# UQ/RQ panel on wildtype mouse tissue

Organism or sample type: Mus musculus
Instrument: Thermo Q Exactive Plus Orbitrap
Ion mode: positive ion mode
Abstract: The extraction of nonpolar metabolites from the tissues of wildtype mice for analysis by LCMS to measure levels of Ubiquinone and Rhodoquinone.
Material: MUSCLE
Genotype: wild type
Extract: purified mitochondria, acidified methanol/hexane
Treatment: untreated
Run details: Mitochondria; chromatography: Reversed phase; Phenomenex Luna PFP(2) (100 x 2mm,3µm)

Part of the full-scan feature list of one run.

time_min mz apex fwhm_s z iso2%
6.33 885.690 2.3e4 6 - -
6.33 913.726 2.2e4 9 1 -
6.33 792.765 1.5e4 17 - -
6.33 687.413 1.4e4 6 - -
6.33 864.797 1.3e4 9 - -
6.33 789.611 1.3e4 14 - -
6.33 706.509 1.3e4 39 - -
6.33 619.427 1.3e4 4 - -
6.34 609.600 1.8e4 11 - -
6.34 605.414 1.7e4 23 - -
6.34 622.611 1.4e4 8 - -
6.35 636.588 4.8e4 10 1 -
6.36 739.700 3.3e4 10 - -
6.36 871.722 3.0e4 5 - -
6.36 892.835 2.0e4 8 - -
6.36 918.858 1.4e4 5 - -
6.36 890.833 1.3e4 18 - -
6.36 835.583 1.3e4 15 - -
6.36 882.770 1.2e4 6 - -
6.37 926.819 4.8e4 24 - -
6.37 654.608 4.5e4 41 - -
6.37 881.783 2.0e4 9 - -
6.37 661.507 1.9e4 10 - -
6.37 918.701 1.8e4 6 - -
6.37 791.558 1.6e4 39 - -
6.37 676.450 1.4e4 4 - -
6.37 684.560 1.3e4 2 - -
6.38 762.774 2.8e4 10 1 -
6.38 730.710 2.4e4 4 - -
6.38 677.458 2.4e4 5 - -
6.38 717.712 2.3e4 10 1 -
6.38 753.512 2.2e4 33 - -
6.38 746.558 1.8e4 31 - -
6.38 602.525 1.7e4 4 - -
6.38 931.737 1.5e4 12 - -
6.38 619.437 1.5e4 4 - -
6.38 643.513 1.3e4 12 - -
6.38 724.515 1.2e4 19 - -
6.39 636.593 4.5e4 9 - -
6.39 961.693 4.0e4 12 1 76
6.39 906.737 2.3e4 7 - -
6.39 732.547 2.2e4 14 - -
6.39 804.782 1.8e4 10 1 -
6.39 740.711 1.7e4 4 - -
6.39 819.596 1.5e4 30 - -
6.39 862.813 1.5e4 4 - -
6.39 659.513 1.5e4 23 - -
6.39 777.579 1.4e4 37 - -
6.39 866.784 1.4e4 16 - -
6.40 880.762 2.4e4 7 - -
6.40 650.437 1.6e4 9 - -
6.41 876.818 2.1e4 9 - -
6.41 713.438 2.0e4 10 1 -
6.41 719.545 1.3e4 11 - -
6.41 790.784 1.3e4 7 - -
6.41 731.713 1.2e4 8 - -
6.42 855.757 2.6e4 4 - -
6.42 609.609 2.3e4 20 - -
6.42 748.553 2.1e4 19 - -
6.42 605.421 1.8e4 4 - -
6.42 832.801 1.3e4 28 - -
6.42 814.636 1.3e4 15 - -
6.42 772.620 1.2e4 21 - -
6.43 717.554 1.5e4 51 - -
6.43 657.513 1.3e4 6 - -
6.43 928.815 1.3e4 4 - -
6.44 909.676 4.7e4 19 1 -
6.44 608.619 3.5e4 17 - -
6.44 902.839 1.9e4 3 - -
6.44 761.577 1.3e4 46 - -
6.45 883.655 3.4e4 9 - -
6.45 624.600 2.8e4 44 1 -
6.45 631.553 2.7e4 4 - -
6.45 886.699 1.8e4 9 - -
6.45 811.565 1.2e4 25 - -
6.46 823.746 1.6e4 6 - -
6.46 834.803 1.3e4 3 - -
6.47 799.687 3.4e4 6 1 -
6.47 794.734 3.0e4 9 1 -
6.47 850.787 1.9e4 19 - -
6.48 694.634 4.0e4 40 1 -
6.48 815.656 3.0e4 7 - -
6.48 617.471 1.7e4 36 - -
6.48 791.549 1.4e4 9 - -
6.49 682.637 4.0e4 46 - -
6.49 907.666 2.3e4 12 - -
6.49 693.470 1.7e4 26 - -
6.49 827.718 1.6e4 4 - -
6.49 836.585 1.5e4 92 - -
6.50 766.529 3.8e4 60 - -
6.50 686.625 3.7e4 6 1 -
6.50 642.508 2.2e4 6 - -
6.50 751.528 2.2e4 16 - -
6.50 762.561 2.2e4 49 - -
6.50 835.571 1.5e4 8 - -
6.50 622.438 1.5e4 26 - -
6.50 790.590 1.3e4 23 - -
6.52 636.599 4.3e4 23 - -
6.52 760.578 2.1e4 31 - -
6.52 775.571 1.5e4 4 - -
6.52 619.632 1.4e4 39 - -
6.52 934.869 1.2e4 13 - -
6.53 951.831 2.9e4 7 - -
6.53 955.770 2.4e4 10 1 -
6.53 855.761 1.3e4 6 - -
6.54 698.659 3.0e4 39 - -
6.54 885.689 2.3e4 18 - -
6.54 764.559 1.4e4 18 - -
6.54 715.698 1.4e4 23 - -
6.54 823.755 1.2e4 14 - -
6.54 687.420 1.2e4 11 - -
6.55 950.828 4.0e4 9 1 -
6.55 747.540 1.2e4 10 - -
6.56 601.476 1.6e4 7 - -
6.56 739.692 1.4e4 9 - -
6.56 642.599 1.2e4 15 - -
6.57 930.749 3.6e4 26 - -
6.57 792.597 2.7e4 9 1 -
6.57 682.495 2.4e4 10 - -
6.57 943.722 1.9e4 4 - -
6.57 972.750 1.8e4 13 - -
6.57 835.586 1.6e4 4 - -
6.57 619.425 1.6e4 9 - -
6.57 719.548 1.4e4 12 - -
6.57 787.591 1.3e4 5 - -
6.57 901.803 1.3e4 7 - -
6.57 775.579 1.3e4 11 - -
6.57 967.669 1.3e4 7 - -
6.57 653.631 1.3e4 41 - -
6.57 704.411 1.2e4 9 - -
6.58 946.725 4.0e4 17 1 -
6.58 956.784 1.5e4 9 - -
6.58 607.386 1.2e4 4 - -
6.59 962.717 1.3e4 7 - -
6.61 931.753 1.5e4 5 - -
6.61 981.287 1.2e4 4 - -
6.61 913.795 1.2e4 4 1 -
6.62 665.628 2.6e4 37 - -
6.62 601.469 1.6e4 13 - -
6.63 630.620 3.5e4 53 - -
6.63 891.727 3.3e4 6 - -
6.63 648.472 1.3e4 20 - -
6.63 934.707 1.3e4 13 - -
6.64 912.813 1.7e4 7 - -
6.65 886.800 4.8e4 8 1 53
6.65 911.692 3.6e4 25 - -
6.65 631.547 2.8e4 10 - -
6.65 947.734 2.3e4 12 - -
6.65 878.733 1.7e4 4 - -
6.65 677.486 1.6e4 12 - -
6.65 934.696 1.6e4 6 - -
6.65 848.797 1.6e4 7 - -
6.65 689.535 1.5e4 9 - -
6.65 619.434 1.3e4 12 - -
6.66 669.435 2.8e4 9 - -
6.66 933.705 2.7e4 8 - -
6.66 892.705 2.5e4 5 - -
6.66 608.605 2.5e4 14 - -
6.66 713.444 2.4e4 40 - -
6.66 730.562 2.3e4 16 - -
6.66 748.553 2.3e4 7 - -
6.66 605.413 2.0e4 17 - -
6.66 855.681 1.9e4 6 - -
6.66 858.669 1.8e4 6 - -
6.66 604.611 1.8e4 33 1 -
6.66 936.702 1.8e4 4 - -
6.66 774.450 1.7e4 4 - -
6.66 661.508 1.7e4 6 - -
6.66 863.614 1.6e4 6 - -
6.66 854.586 1.5e4 37 - -
6.66 633.450 1.3e4 12 - -
6.66 832.636 1.3e4 11 - -
6.67 865.727 4.3e4 7 1 -
6.67 975.768 2.5e4 8 - -
6.67 690.524 1.6e4 30 - -
6.67 643.512 1.3e4 14 - -
6.68 683.643 2.1e4 18 - -
6.68 890.831 1.4e4 8 - -
6.68 764.559 1.3e4 17 - -
6.69 834.758 3.8e4 7 1 -
6.69 930.726 2.1e4 4 - -
6.69 862.789 2.1e4 4 1 -
6.69 871.735 1.5e4 8 - -
6.70 839.714 3.5e4 3 1 -
6.70 974.763 3.0e4 8 - -
6.70 609.598 1.3e4 12 - -
6.71 951.672 2.8e4 5 1 -
6.71 661.503 1.9e4 4 - -
6.71 607.390 1.4e4 18 - -
6.71 856.677 1.4e4 7 - -
6.71 918.714 1.3e4 4 - -
6.72 813.719 1.3e4 6 - -
6.73 881.655 2.3e4 3 1 83
6.73 891.699 2.1e4 6 - -
6.73 808.742 1.8e4 8 1 -
6.73 733.544 1.6e4 44 - -
6.73 783.728 1.4e4 8 - -
6.73 884.693 1.3e4 5 - -
6.73 857.675 1.3e4 6 - -
6.73 747.536 1.3e4 10 - -
